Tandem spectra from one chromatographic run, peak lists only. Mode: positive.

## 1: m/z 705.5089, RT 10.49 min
dominant, 33-100% at m/z 409.272 505.336 563.382 679.460 701.806 702.137 702.474.
intermediate, 8-33% at m/z 117.096 157.126 381.238 410.259 438.289 439.282 447.295 467.313 497.823 621.418 702.814.

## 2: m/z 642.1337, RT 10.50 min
dominant, 33-100% at m/z 117.095 175.136 389.253 402.262 409.264 431.281 433.279 447.295 460.298 489.325 491.319 505.339 518.341 563.382 607.406 621.421 638.674 638.926.

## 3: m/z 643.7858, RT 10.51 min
dominant, 33-100% at m/z 640.936 641.185 641.436 641.687 641.928 642.176.
intermediate, 8-33% at m/z 375.236 389.248 409.267 431.281 447.291 460.302 467.312 489.324 491.324 505.334 563.375 607.406.

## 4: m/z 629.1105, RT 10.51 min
dominant, 33-100% at m/z 117.096 175.138 331.213 389.252 409.272 409.773 438.290 447.295 467.312 467.814 505.339 563.377 621.419 627.410.

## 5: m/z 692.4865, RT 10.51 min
dominant, 33-100% at m/z 117.095 389.253 446.287 447.295 475.306 504.328 505.333 533.353 563.378 621.421 679.469 688.971 689.221 689.467.
intermediate, 8-33% at m/z 115.081 417.265 562.373 637.418.

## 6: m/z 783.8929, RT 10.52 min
dominant, 33-100% at m/z 117.096 157.108 175.136 409.268 438.290 438.795 447.291 467.312 467.815 496.334 505.335 525.350 554.372 707.140 737.508 780.193 780.521 780.858.

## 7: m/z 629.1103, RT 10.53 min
dominant, 33-100% at m/z 117.096 331.210 371.243 380.248 389.253 409.267 438.294 447.294 467.313 496.328 505.338 563.377 621.422.

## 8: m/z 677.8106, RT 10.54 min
dominant, 33-100% at m/z 117.096 674.945 675.199 675.446 675.695.
intermediate, 8-33% at m/z 108.091 157.127 175.137 313.203 389.253 419.261 424.274 438.291 447.291 467.316 505.339 658.451 674.464.

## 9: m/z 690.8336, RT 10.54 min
dominant, 33-100% at m/z 687.796 688.467 688.718 688.964 689.214.
intermediate, 8-33% at m/z 117.095 175.137 371.241 388.243 389.252 446.288 447.292 504.333 505.334 621.419 679.458 687.466 688.135.

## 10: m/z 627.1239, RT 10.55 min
dominant, 33-100% at m/z 117.096 380.252 389.253 409.271 438.292 447.296 467.310 496.333 505.338 563.376 621.421 622.420.
intermediate, 8-33% at m/z 175.137 186.128 371.246 448.299 496.832 525.352.

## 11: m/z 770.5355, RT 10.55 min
dominant, 33-100% at m/z 115.080 157.126 233.175 419.276 447.290 461.289 505.339 692.139 692.466 692.806 707.146 721.487 737.509 755.840 769.018.
intermediate, 8-33% at m/z 87.048 175.135 177.118.

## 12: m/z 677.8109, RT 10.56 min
dominant, 33-100% at m/z 117.095 389.251 395.254 447.294 453.297 505.336 563.374 674.940 675.196 675.451.
intermediate, 8-33% at m/z 115.080 186.130 366.235 371.247 540.353 593.392 621.422 675.691.

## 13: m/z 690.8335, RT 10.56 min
dominant, 33-100% at m/z 687.459 688.466 688.717 688.965 689.217.
intermediate, 8-33% at m/z 99.085 175.136 389.254 446.292 447.297 504.328 505.332 533.351 563.374 621.418 679.459 687.130 687.798.

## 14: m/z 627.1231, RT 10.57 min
dominant, 33-100% at m/z 117.096 175.137 186.128 371.240 380.249 389.252 409.269 438.292 447.296 467.311 467.816 496.332 505.334 525.355 563.377 621.419 622.425.
intermediate, 8-33% at m/z 554.377.

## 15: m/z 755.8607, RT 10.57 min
dominant, 33-100% at m/z 117.095 157.126 177.118 186.132 381.236 410.265 482.814 483.313 490.311 497.327 677.461 677.801 678.127 706.809 707.147 707.480 736.510 753.509.

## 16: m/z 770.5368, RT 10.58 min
dominant, 33-100% at m/z 108.091 117.094 157.127 175.136 233.182 371.240 389.246 438.286 447.282 563.375 592.387 621.419 679.466 692.135 692.466 692.811 755.493 769.024.

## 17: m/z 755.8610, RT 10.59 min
dominant, 33-100% at m/z 115.079 117.095 157.126 175.138 396.250 403.252 409.273 417.267 424.275 438.292 526.339 677.465 677.798 692.467 706.809 707.144 710.731 711.470.

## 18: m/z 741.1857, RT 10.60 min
dominant, 33-100% at m/z 692.136 692.474.
intermediate, 8-33% at m/z 99.085 117.095 157.128 395.259 447.293 475.301 677.465 692.813 695.451 700.466 709.474 721.485 721.813 737.506 738.503 739.512.

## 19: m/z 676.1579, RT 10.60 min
dominant, 33-100% at m/z 117.095 172.114 175.138 186.128 361.224 389.251 409.268 438.288 447.295 453.294 467.313 477.310 482.316 511.338 563.377 621.421 672.787 673.121.

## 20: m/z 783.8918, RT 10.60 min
dominant, 33-100% at m/z 117.096 380.247 380.753 389.255 409.271 438.289 467.308 467.816 496.334 505.338 525.357 621.421 679.463 726.162 726.492 737.502 780.175 780.519.

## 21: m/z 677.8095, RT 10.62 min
dominant, 33-100% at m/z 117.095 389.252 419.265 438.290 447.293 453.296 505.333 563.373 621.420 675.445.

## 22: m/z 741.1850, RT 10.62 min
dominant, 33-100% at m/z 175.136 186.126 389.250 410.263 417.264 419.263 432.777 446.300 447.298 461.291 475.306 477.301 621.426 677.460 692.139 699.979 737.501 738.503.

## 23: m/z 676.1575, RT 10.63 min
dominant, 33-100% at m/z 117.096 175.137 313.201 389.254 395.258 402.260 409.270 424.276 447.297 453.295 477.302 482.315 505.336 511.335 563.377 621.421 651.433 673.123.

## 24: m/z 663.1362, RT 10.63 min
dominant, 33-100% at m/z 87.049 108.089 115.081 117.095 157.127 373.240 375.237 380.242 389.254 409.262 429.286 433.282 438.295 447.295 505.342 563.377 621.420 661.454.

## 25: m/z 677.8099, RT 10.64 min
dominant, 33-100% at m/z 117.096 389.255 395.253 424.275 438.293 447.295 453.298 505.338 651.429 675.196 675.444.

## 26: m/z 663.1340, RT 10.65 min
dominant, 33-100% at m/z 117.096 175.138 380.249 389.257 402.263 431.286 447.295 460.306 505.338 563.377 607.402 621.417.

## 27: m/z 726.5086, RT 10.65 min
dominant, 33-100% at m/z 115.079 117.097 157.124 175.135 389.250 409.275 419.259 424.274 439.283 447.295 453.300 540.350 677.463 677.804 678.132 706.807 723.478 724.505.

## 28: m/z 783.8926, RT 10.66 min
dominant, 33-100% at m/z 726.161 726.495 726.826.
intermediate, 8-33% at m/z 186.130 380.251 389.254 409.270 438.289 438.790 447.295 467.310 467.814 496.335 525.353 554.377 612.415 727.163 737.508.

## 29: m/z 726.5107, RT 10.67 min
dominant, 33-100% at m/z 99.086 117.096 175.136 380.249 417.267 419.262 439.286 453.296 467.310 468.308 482.316 505.335 677.467 678.134 678.457 710.483 723.484.

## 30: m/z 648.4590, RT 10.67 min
dominant, 33-100% at m/z 115.081 117.096 157.124 175.135 186.126 371.239 389.252 438.289 447.299 467.317 467.814 496.332 505.336 563.381 621.418 628.760 629.094 629.432.

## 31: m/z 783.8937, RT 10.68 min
dominant, 33-100% at m/z 496.330 726.161 726.493 726.829 727.164.
intermediate, 8-33% at m/z 186.130 380.246 409.274 438.290 438.792 447.292 467.311 467.815 554.373 554.874 727.494 737.499 741.171.

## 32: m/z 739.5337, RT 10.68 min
dominant, 33-100% at m/z 735.825 736.158 736.498 737.501.
intermediate, 8-33% at m/z 117.096 409.272 447.297 461.298 490.311 505.336 519.343 563.377 679.459 735.998 736.248 736.745 736.836 736.996.

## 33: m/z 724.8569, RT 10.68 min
dominant, 33-100% at m/z 721.152 721.489 721.738 721.827 721.985 722.153 722.486.
intermediate, 8-33% at m/z 117.096 389.255 391.232 409.265 410.256 439.285 447.294 468.306 497.324 563.381 621.422.

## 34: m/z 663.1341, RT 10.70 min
dominant, 33-100% at m/z 117.095 389.253 402.258 409.270 431.283 433.277 447.294 460.302 489.326 505.338 563.377 607.402.

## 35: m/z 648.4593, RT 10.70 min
dominant, 33-100% at m/z 117.095 157.107 175.137 186.129 313.203 331.213 380.248 389.253 409.268 438.290 447.297 467.309 496.336 505.333 525.355 525.861 563.374 621.421.

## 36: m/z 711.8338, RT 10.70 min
dominant, 33-100% at m/z 117.094 175.136 424.275 446.290 447.295 463.278 467.308 482.315 504.334 505.335 662.787 663.122 663.458 663.792 679.457 692.135 692.464 709.482.

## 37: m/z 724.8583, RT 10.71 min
dominant, 33-100% at m/z 157.125 505.330 621.416 721.148 721.484 721.822 722.154 722.485.
intermediate, 8-33% at m/z 99.086 186.127 389.251 439.281 439.779 447.295 468.307 563.379 679.458 721.741.

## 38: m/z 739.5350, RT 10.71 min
dominant, 33-100% at m/z 735.823 736.163 736.498 737.496.
intermediate, 8-33% at m/z 117.094 403.252 409.271 447.294 490.315 563.374 662.786 699.970 711.812 735.994 736.250 736.753 736.832 736.992.

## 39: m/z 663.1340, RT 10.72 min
dominant, 33-100% at m/z 117.096 389.253 402.259 433.278 447.295 460.305 489.324 505.340 621.422.

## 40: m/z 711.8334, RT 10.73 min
dominant, 33-100% at m/z 117.096 175.136 409.268 417.267 446.291 447.297 475.305 504.327 505.338 562.873 563.374 663.122 679.464 695.459 709.468.

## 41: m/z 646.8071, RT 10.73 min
dominant, 33-100% at m/z 117.094 175.136 186.128 331.212 371.244 380.247 389.252 409.270 438.289 447.295 467.311 467.815 496.332 505.335 563.379 621.416 643.443 643.775.

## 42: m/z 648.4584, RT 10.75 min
dominant, 33-100% at m/z 175.136 313.202 380.248 389.253 409.268 438.291 438.790 447.295 467.313 496.331 505.336 563.377 621.419 645.429 645.681 645.932.

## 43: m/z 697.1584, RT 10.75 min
dominant, 33-100% at m/z 157.130 175.137 389.253 438.291 447.296 467.308 496.334 621.410 648.112 648.448 648.782 677.463 677.796 678.450.
intermediate, 8-33% at m/z 117.096 409.269 419.261 424.272.

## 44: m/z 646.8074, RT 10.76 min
dominant, 33-100% at m/z 117.097 175.139 313.201 380.249 389.254 409.270 438.292 438.791 447.293 467.311 496.334 505.339 525.351 563.379 621.419.
intermediate, 8-33% at m/z 409.771 467.813 622.429.

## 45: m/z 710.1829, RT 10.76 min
dominant, 33-100% at m/z 99.085 117.096 175.137 380.250 388.245 417.265 438.289 446.288 475.310 504.331 505.336 533.353 679.461 695.460 706.477 706.817 707.146 707.473.

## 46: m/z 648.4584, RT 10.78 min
dominant, 33-100% at m/z 117.096 380.248 389.253 409.272 438.290 447.293 467.315 496.332 505.337 563.376 621.421 645.428 645.679 645.932 646.184.

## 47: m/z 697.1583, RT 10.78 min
dominant, 33-100% at m/z 117.096 175.137 380.254 389.253 409.271 438.287 447.294 453.300 482.316 496.334 563.377 621.429 648.113 648.441 648.771 651.436 677.715 679.464.

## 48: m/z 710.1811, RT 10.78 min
dominant, 33-100% at m/z 175.138 409.268 417.270 438.293 447.294 467.313 475.309 496.334 504.336 505.338 533.351 621.414 679.465 695.453 706.477 706.810 707.145 707.478.

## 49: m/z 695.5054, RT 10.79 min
dominant, 33-100% at m/z 117.094 380.252 389.254 409.270 424.274 447.296 453.292 477.303 496.327 563.384 648.448 651.430 678.451 679.461 692.139 692.473 692.811 693.144.

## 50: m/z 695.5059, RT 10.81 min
dominant, 33-100% at m/z 117.096 389.253 395.254 419.264 424.278 438.289 447.293 453.301 482.318 505.337 511.336 621.421 648.451 677.461 679.457 692.137 692.471 692.802.

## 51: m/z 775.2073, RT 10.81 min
dominant, 33-100% at m/z 87.051 117.095 389.255 409.274 410.258 467.310 496.331 512.843 525.359 554.377 563.369 697.146 697.489 711.474 711.814 726.162 726.492 737.497.

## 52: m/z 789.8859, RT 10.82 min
dominant, 33-100% at m/z 175.134 329.200 389.253 447.276 505.329 563.361 696.808 697.135 697.474 711.485 711.823 712.145 737.505 747.243 760.515 774.857 775.195 775.527.

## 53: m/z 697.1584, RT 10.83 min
dominant, 33-100% at m/z 395.254 409.265 419.266 424.276 438.292 447.295 453.297 467.311 477.306 482.315 496.330 505.337 563.373 621.414 679.460.

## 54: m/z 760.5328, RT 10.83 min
dominant, 33-100% at m/z 87.050 117.095 433.276 461.293 482.316 533.348 540.352 648.449 697.145 711.488 711.818 712.152 712.477 758.024 758.256 758.502 758.763.
intermediate, 8-33% at m/z 366.232.

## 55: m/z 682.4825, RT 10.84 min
dominant, 33-100% at m/z 409.273 505.332 662.786 663.124 678.956 679.458 680.466.
intermediate, 8-33% at m/z 108.091 157.127 233.181 273.190 373.241 402.259 409.769 433.285 438.291 621.428 679.201.

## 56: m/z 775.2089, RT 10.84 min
dominant, 33-100% at m/z 99.087 157.107 186.128 389.255 409.263 409.766 431.273 438.298 467.315 496.332 505.324 554.872 621.410 696.808 697.149 697.475 726.154 737.507.

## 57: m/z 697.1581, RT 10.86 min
dominant, 33-100% at m/z 117.095 389.251 409.270 424.272 438.293 447.293 453.294 467.310 482.317 621.414 679.457.

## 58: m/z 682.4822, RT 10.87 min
dominant, 33-100% at m/z 117.097 389.254 402.263 409.272 431.282 447.294 460.303 467.310 489.323 505.340 621.417 678.952 679.457 680.456.
intermediate, 8-33% at m/z 438.286 491.321 518.340 549.354.

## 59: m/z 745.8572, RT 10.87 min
dominant, 33-100% at m/z 696.798 697.142 697.476.
intermediate, 8-33% at m/z 117.094 389.252 402.266 424.783 438.282 511.344 671.452 697.803 703.965 704.224 725.494 726.483 726.825 727.159 742.165.

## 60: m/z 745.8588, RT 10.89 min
dominant, 33-100% at m/z 117.095 175.135 511.334 679.460 696.808 697.145 697.480 726.154.
intermediate, 8-33% at m/z 186.127 417.266 438.284 447.285 453.289 460.305 504.325 554.866 704.459 726.481.

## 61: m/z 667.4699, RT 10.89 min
dominant, 33-100% at m/z 117.095 380.249 505.339 621.414 648.105 648.446 648.774 665.439.
intermediate, 8-33% at m/z 175.135 371.239 380.752 389.257 447.291 496.336 563.378 649.112 664.131 664.440.

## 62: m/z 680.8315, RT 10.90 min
dominant, 33-100% at m/z 677.457 677.709 677.958 678.208.
intermediate, 8-33% at m/z 402.259 409.269 431.284 433.280 447.292 460.304 489.323 505.336 621.422 665.446 678.459 678.705 678.951 679.206.

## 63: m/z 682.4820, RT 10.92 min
dominant, 33-100% at m/z 117.096 389.256 402.262 431.283 438.290 447.293 489.323 505.337 518.344 665.449 679.458.
intermediate, 8-33% at m/z 621.420.

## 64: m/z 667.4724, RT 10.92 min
dominant, 33-100% at m/z 117.093 186.127 389.255 400.263 409.269 438.291 438.797 447.292 467.309 496.332 505.335 525.353 563.378 621.422 648.102 648.443 648.780 665.439.

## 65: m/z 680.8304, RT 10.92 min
dominant, 33-100% at m/z 677.460 677.708 677.961 678.209.
intermediate, 8-33% at m/z 373.239 389.255 402.260 409.270 431.280 433.280 447.294 460.304 489.326 505.339 665.442 678.458 678.707 678.955.

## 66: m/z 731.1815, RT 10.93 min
dominant, 33-100% at m/z 389.248 424.275 446.293 447.292 682.139 682.464 682.801 711.465 711.817 712.160 714.233.
intermediate, 8-33% at m/z 117.096 175.140 417.265 504.334 505.337 563.374 667.447.

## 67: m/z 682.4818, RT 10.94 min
dominant, 33-100% at m/z 380.248 389.253 431.284 433.282 447.294 607.407 679.461 680.460.

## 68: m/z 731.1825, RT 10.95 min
dominant, 33-100% at m/z 117.094 380.247 405.249 424.277 438.295 446.286 447.297 467.315 475.317 489.317 504.328 682.137 682.462 682.801 711.822 714.238.
intermediate, 8-33% at m/z 165.105 505.342.

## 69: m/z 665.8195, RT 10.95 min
dominant, 33-100% at m/z 117.096 186.128 380.251 389.254 409.273 438.295 438.794 447.296 467.311 467.811 496.331 505.333 525.354 563.377 621.417 662.786 663.119 663.439.

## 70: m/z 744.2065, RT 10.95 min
dominant, 33-100% at m/z 117.094 438.294 447.297 467.311 496.329 497.321 525.856 526.346 555.367 667.461 667.792 679.461 724.984 737.501 740.497 740.837 741.170 741.503.

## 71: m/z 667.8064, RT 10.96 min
dominant, 33-100% at m/z 117.096 313.202 380.248 389.252 409.270 438.292 447.297 467.310 467.811 496.332 496.837 505.335 525.355 554.371 563.375 621.417.

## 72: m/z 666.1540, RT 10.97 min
dominant, 33-100% at m/z 117.096 175.137 233.179 313.201 351.229 380.249 389.253 409.270 438.290 438.792 447.294 467.312 496.331 496.840 505.336 563.376 621.419 663.120.

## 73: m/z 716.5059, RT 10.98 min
dominant, 33-100% at m/z 667.466 667.795 668.130 696.807 713.987 714.232 714.487 714.731 714.984.
intermediate, 8-33% at m/z 99.085 117.097 438.289 540.353 668.462 697.144 697.482 697.806 712.826.

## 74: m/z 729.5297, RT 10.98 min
dominant, 33-100% at m/z 389.252 409.268 417.267 446.289 447.290 475.308 504.330 505.335 533.356 563.379 679.463 682.134 682.469 695.447 725.824 726.157 726.490 726.825.

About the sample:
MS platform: impact
Run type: pooled QC
Method: LC-MS C18 positive ESI, maXis Impact
